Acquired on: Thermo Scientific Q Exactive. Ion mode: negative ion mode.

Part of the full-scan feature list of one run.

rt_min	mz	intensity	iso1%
13.13	135.895	2.5e5	-
13.13	176.917	2.1e5	-
13.13	112.052	1.9e5	-
13.13	257.845	1.7e5	-
13.13	218.905	1.7e5	-
13.13	254.894	1.1e5	-
13.13	117.056	9.5e4	-
13.13	254.949	7.9e4	-
13.13	292.895	7.5e4	-
13.13	100.960	6.2e4	-
13.13	232.883	6.2e4	-
13.13	152.917	5.5e4	-
13.13	470.897	4.7e4	-
13.16	73.029	4.1e5	-
13.16	492.879	1.2e5	-
13.16	98.924	1.1e5	-
13.16	528.950	8.5e4	-
13.16	330.842	7.9e4	-
13.16	158.082	7.6e4	-
13.16	143.915	7.2e4	-
13.16	434.826	7.1e4	-
13.16	120.938	6.5e4	-
13.16	612.828	6.4e4	-
13.16	338.854	6.0e4	-
13.16	226.830	4.4e4	-
13.16	176.934	4.1e4	-
13.16	110.025	4.0e4	-
13.18	336.859	4.1e5	-
13.18	118.041	3.0e5	-
13.18	197.885	1.9e5	-
13.18	456.808	1.4e5	-
13.18	320.828	1.3e5	-
13.18	294.831	1.0e5	-
13.18	175.937	1.0e5	-
13.18	202.029	9.9e4	-
13.18	88.004	9.1e4	-
13.18	318.827	8.5e4	-
13.18	198.881	8.1e4	-
13.18	314.829	8.0e4	-
13.18	226.103	7.3e4	-
13.18	317.828	5.8e4	-
13.18	198.883	5.0e4	-
13.18	322.830	4.6e4	-
13.18	319.828	4.1e4	-
13.18	316.827	3.9e4	-
13.20	270.925	2.9e5	-
13.20	216.854	2.1e5	-
13.20	238.891	1.7e5	-
13.20	358.841	1.4e5	-
13.20	218.942	1.2e5	-
13.20	357.950	1.1e5	-
13.20	116.888	8.1e4	-
13.20	137.892	7.5e4	-
13.20	478.790	6.3e4	-
13.20	112.937	5.3e4	-
13.20	145.070	4.7e4	-
13.20	215.010	4.2e4	-
13.20	159.103	4.1e4	-
13.23	217.976	3.4e5	-
13.23	285.002	2.9e5	-
13.23	166.014	2.6e5	-
13.23	196.903	2.4e5	-
13.23	173.986	2.2e5	-
13.23	155.976	2.1e5	-
13.23	133.014	2.0e5	-
13.23	116.921	1.9e5	-
13.23	161.914	1.8e5	-
13.23	100.934	1.7e5	-
13.23	273.883	1.6e5	-
13.23	132.923	1.5e5	-
13.23	196.904	1.4e5	-
13.23	88.988	1.3e5	-
13.23	260.873	1.3e5	-
13.23	132.900	9.8e4	-
13.23	122.025	9.6e4	-
13.23	158.939	9.0e4	-
13.23	176.895	6.9e4	-
13.23	113.926	6.2e4	-
13.23	189.040	5.5e4	-
13.23	181.938	4.9e4	-
13.23	137.987	4.9e4	-
13.23	379.041	4.1e4	-
13.23	379.932	3.9e4	-
13.25	200.945	2.0e5	-
13.25	118.092	1.9e5	-
13.25	259.982	9.9e4	-
13.25	74.045	9.3e4	-
13.25	116.969	7.6e4	-
13.25	265.011	6.7e4	-
13.25	100.926	5.9e4	-
13.25	171.066	5.5e4	-
13.25	129.019	5.2e4	-
13.25	173.082	5.1e4	-
13.25	205.072	4.8e4	-
13.25	175.025	4.7e4	-
13.25	175.061	4.6e4	-
13.25	214.039	3.9e4	-
13.27	179.038	3.5e5	-
13.27	259.091	2.1e5	-
13.27	304.135	2.1e5	-
13.27	127.051	1.4e5	-
13.27	111.020	1.1e5	-
13.27	221.053	8.1e4	-
13.27	116.888	7.6e4	-
13.27	222.036	6.9e4	-
13.27	167.044	6.2e4	-
13.27	227.065	6.1e4	-
13.27	194.994	4.3e4	-
13.27	189.077	3.9e4	-
13.27	341.985	3.9e4	-
13.30	140.963	1.0e5	-
13.30	156.028	1.0e5	-
13.30	195.089	7.9e4	-
13.30	249.987	7.8e4	-
13.30	130.040	7.6e4	-
13.30	245.997	4.1e4	-
13.32	292.016	1.2e5	-
13.32	334.177	6.8e4	-
13.32	159.023	4.8e4	-
13.35	129.056	4.2e5	-
13.35	141.071	9.8e4	-
13.35	74.045	9.5e4	-
13.35	130.135	7.9e4	-
13.35	116.112	5.8e4	-
13.37	245.075	3.7e5	-
13.37	223.985	1.1e5	-
13.37	245.967	5.5e4	-
13.37	123.989	4.3e4	-
13.39	166.036	5.7e4	-
13.39	203.960	5.6e4	-
13.39	159.993	4.7e4	-
13.39	115.004	4.0e4	-
13.39	102.020	3.9e4	-
13.42	290.119	3.7e5	-
13.42	144.028	1.6e5	-
13.42	116.035	7.8e4	-
13.42	159.971	6.0e4	-
13.42	191.069	4.7e4	-
13.42	267.058	4.6e4	-
13.42	133.051	4.1e4	-
13.42	262.024	3.8e4	-
13.44	186.038	4.0e5	5
13.44	189.013	3.9e5	-
13.44	208.020	1.5e5	-
13.44	253.042	7.9e4	-
13.44	159.085	6.8e4	-
13.44	105.032	6.3e4	-
13.44	268.042	5.2e4	-
13.44	202.003	4.9e4	-
13.44	219.976	4.4e4	-
13.44	248.013	4.2e4	-
13.44	130.051	4.0e4	-
13.47	77.015	2.2e5	-
13.47	104.069	2.0e5	-
13.47	141.070	9.2e4	-
13.47	188.018	7.6e4	-
13.47	275.024	5.5e4	-
13.47	116.111	5.4e4	-
13.47	458.192	5.4e4	-
13.47	130.034	5.2e4	-
13.47	333.059	4.9e4	-
13.49	278.001	3.2e5	-
13.49	132.982	2.7e5	-
13.49	203.023	1.7e5	-
13.49	156.895	1.3e5	-
13.49	231.982	9.0e4	-
13.49	164.895	8.7e4	-
13.49	279.997	5.5e4	-
13.51	103.040	2.4e5	-
13.51	162.893	2.3e5	-
13.51	240.871	2.2e5	-
13.51	300.193	1.8e5	13
13.51	238.870	1.6e5	-
13.51	160.893	1.5e5	-
13.51	159.894	1.4e5	-
13.51	237.871	1.4e5	-
13.51	234.872	1.3e5	-
13.51	239.871	9.1e4	-
13.51	161.894	9.0e4	-
13.51	158.893	8.8e4	-
13.51	236.871	8.1e4	-
13.51	242.873	7.9e4	-
13.54	242.080	2.7e5	-
13.54	90.971	2.0e5	-
13.54	104.002	1.2e5	-
13.54	104.070	1.2e5	-
13.54	132.030	4.4e4	-
13.54	318.096	4.4e4	-
13.56	171.006	7.2e4	-
13.56	256.996	4.2e4	-
13.59	118.927	2.3e5	-
13.59	132.900	1.0e5	-
13.59	314.930	9.7e4	-
13.59	237.953	8.7e4	-
13.59	137.892	7.5e4	-
13.59	194.820	6.6e4	-
13.59	130.135	5.9e4	-
13.59	130.040	5.5e4	-
13.59	161.914	4.3e4	-
13.59	270.889	4.1e4	-
13.61	114.934	4.2e5	-
13.61	135.895	2.3e5	-
13.61	407.090	1.8e5	-
13.61	140.964	8.8e4	-
13.61	194.819	7.9e4	-
13.61	116.032	5.0e4	-
13.61	177.903	4.9e4	-
13.61	350.861	4.2e4	-
13.63	108.029	4.0e4	-
13.66	116.969	1.1e5	-
13.68	185.082	4.8e4	-
13.68	359.125	4.0e4	-
13.78	140.963	8.4e4	-
13.78	280.043	7.9e4	-
13.78	238.898	6.1e4	-
13.83	278.981	2.7e5	-
13.83	284.099	1.8e5	-
13.83	215.033	1.3e5	-
13.83	286.177	1.3e5	-
13.83	343.002	1.1e5	-
13.83	298.114	9.4e4	-
13.83	356.953	9.1e4	-
13.83	125.024	8.4e4	-
13.83	501.022	8.1e4	-
13.83	201.038	6.9e4	-
13.83	283.030	6.3e4	-
13.83	217.030	4.1e4	-
13.85	120.012	2.0e5	-
13.85	354.958	1.9e5	-
13.85	300.991	1.2e5	-
13.85	366.963	8.3e4	-
13.85	140.964	7.7e4	-
13.85	523.004	7.7e4	-
13.85	99.009	7.5e4	-
13.85	141.071	7.5e4	-
13.85	240.016	7.3e4	-
13.85	94.951	6.1e4	-
13.85	303.997	5.9e4	-
13.85	151.985	5.4e4	-
13.85	307.008	5.3e4	-
13.85	97.029	4.8e4	-
13.85	544.986	4.7e4	-
13.85	263.038	4.0e4	-
13.87	86.025	6.6e4	-
13.95	229.093	3.8e5	-
13.95	352.146	3.1e5	-
13.95	415.142	2.7e5	-
13.95	106.041	2.2e5	-
13.95	96.977	1.8e5	-
13.95	412.167	1.8e5	-
13.95	435.152	1.7e5	-
13.95	335.139	1.6e5	-
13.95	389.126	1.5e5	-
13.95	458.192	9.7e4	-
13.95	615.155	8.5e4	-
13.95	593.173	8.2e4	-
13.95	471.085	7.5e4	-
13.95	375.131	7.1e4	-
13.95	311.097	5.1e4	-
13.95	391.123	5.1e4	-
13.95	495.173	4.8e4	-
13.95	453.074	4.7e4	-
13.95	228.090	4.4e4	-
13.95	355.154	4.3e4	-
13.95	418.149	4.3e4	-
13.97	94.951	8.8e4	-
13.97	472.207	6.8e4	-
13.97	320.048	5.8e4	-
13.97	116.035	5.5e4	-
13.97	251.075	5.3e4	-
13.97	291.122	4.3e4	-
14.04	208.935	5.0e4	-
14.11	95.010	9.6e4	-
14.14	94.951	8.5e4	-
14.14	140.964	6.6e4	-
14.19	156.998	9.2e4	-
14.33	201.021	4.0e4	-
14.36	121.014	6.4e4	-
14.38	106.041	3.1e5	-
14.38	313.172	2.8e5	7
14.38	107.036	4.7e4	-
14.51	244.130	1.3e5	-
14.56	340.924	4.0e4	-
14.60	116.035	3.9e4	-
14.68	95.010	1.1e5	-
14.68	130.135	4.5e4	-
14.68	99.009	4.0e4	-
14.75	232.979	1.5e5	-
14.78	94.951	1.1e5	-
14.78	140.963	8.5e4	-
14.78	276.932	4.1e4	-
14.85	196.994	2.4e5	-
14.85	341.178	1.6e5	-
14.87	100.986	1.1e5	-
14.90	156.998	9.6e4	-
14.90	96.985	5.5e4	-
14.92	116.035	4.8e4	-
15.00	121.014	5.9e4	-
15.02	116.035	5.1e4	-
15.03	313.172	2.2e5	7
15.03	94.951	9.2e4	-
15.05	95.010	1.1e5	-
15.05	156.944	4.4e4	-
15.07	174.955	8.6e4	-
15.07	116.035	4.8e4	-
15.07	336.899	4.3e4	-
15.08	173.957	1.5e5	-
15.08	155.947	7.6e4	-
15.08	144.975	7.2e4	-
15.08	194.940	4.7e4	-
15.09	176.984	1.4e5	-
15.09	232.925	1.2e5	-
15.10	198.954	7.3e4	-
15.15	116.035	4.8e4	-
15.20	254.961	4.8e4	-
15.23	156.998	9.3e4	-
15.25	134.973	6.0e4	-
15.29	94.951	9.2e4	-
15.34	258.921	4.0e4	-
15.36	156.998	9.5e4	-
15.38	116.035	4.2e4	-
15.39	95.010	9.8e4	-
15.45	114.936	6.7e4	-
15.46	188.939	9.7e4	-
15.46	94.951	9.1e4	-
15.49	121.014	5.5e4	-
15.52	101.981	8.7e4	-
15.55	162.960	1.8e5	-
15.55	156.998	8.7e4	-
15.56	140.963	8.3e4	-
15.56	94.951	8.1e4	-
15.57	204.971	2.2e5	-
15.57	286.974	5.7e4	-
15.57	294.904	4.1e4	-
15.60	156.999	8.4e4	-
15.61	228.932	1.2e5	-
15.62	140.964	9.4e4	-
15.63	123.989	4.7e4	-
15.64	181.009	3.2e5	5
15.64	270.943	9.0e4	-
15.65	246.981	1.3e5	-
15.65	280.957	4.2e4	-
15.66	143.991	1.6e5	-
15.68	145.971	5.3e4	-
15.73	223.020	1.2e5	-
15.79	121.014	4.2e4	-
15.80	135.895	2.1e5	-
15.80	208.935	1.5e5	-
15.80	116.972	1.0e5	-
15.80	132.900	9.9e4	-
15.81	130.135	4.0e4	-
15.83	140.964	9.0e4	-
15.86	141.070	8.8e4	-
15.92	95.010	7.4e4	-
15.92	97.000	7.4e4	-
15.92	121.014	3.9e4	-
15.93	313.931	1.2e5	-
15.93	282.958	8.8e4	-
15.94	96.976	1.1e5	-
15.94	260.976	9.7e4	-
15.94	237.950	6.9e4	-
15.97	278.932	5.2e4	-
15.98	200.955	5.3e4	-
16.00	161.914	6.7e4	-
16.00	121.014	4.3e4	-
16.01	96.939	1.3e5	-
16.03	96.960	4.0e5	-
16.03	98.972	1.0e5	-
16.04	97.000	1.5e5	-
16.04	133.014	9.9e4	-
16.04	141.071	7.5e4	-
16.04	130.135	4.2e4	-
16.05	260.892	4.2e4	-
16.08	97.000	1.9e5	-
16.10	78.936	4.6e4	-
16.11	222.135	3.9e5	10
16.11	116.035	5.1e4	-
16.12	191.020	3.7e5	-
16.12	88.988	6.3e4	-
16.14	95.011	7.0e4	-
16.14	78.982	6.7e4	-
16.14	141.071	6.0e4	-
16.15	298.932	7.0e4	-
16.16	238.910	4.7e4	-
16.16	130.040	4.2e4	-
16.19	97.000	2.3e5	-
16.19	78.981	8.0e4	-
16.19	181.947	7.8e4	-
16.19	95.010	7.7e4	-
16.20	96.940	6.0e4	-
16.21	96.985	4.5e4	-
16.21	196.903	4.2e4	-
16.22	156.998	1.0e5	-
16.23	111.009	4.9e4	-
16.25	178.884	1.2e5	-
16.25	140.963	6.2e4	-
16.26	198.918	1.1e5	-
16.26	336.888	1.0e5	-
16.27	78.936	8.7e4	-
16.27	412.882	5.9e4	-
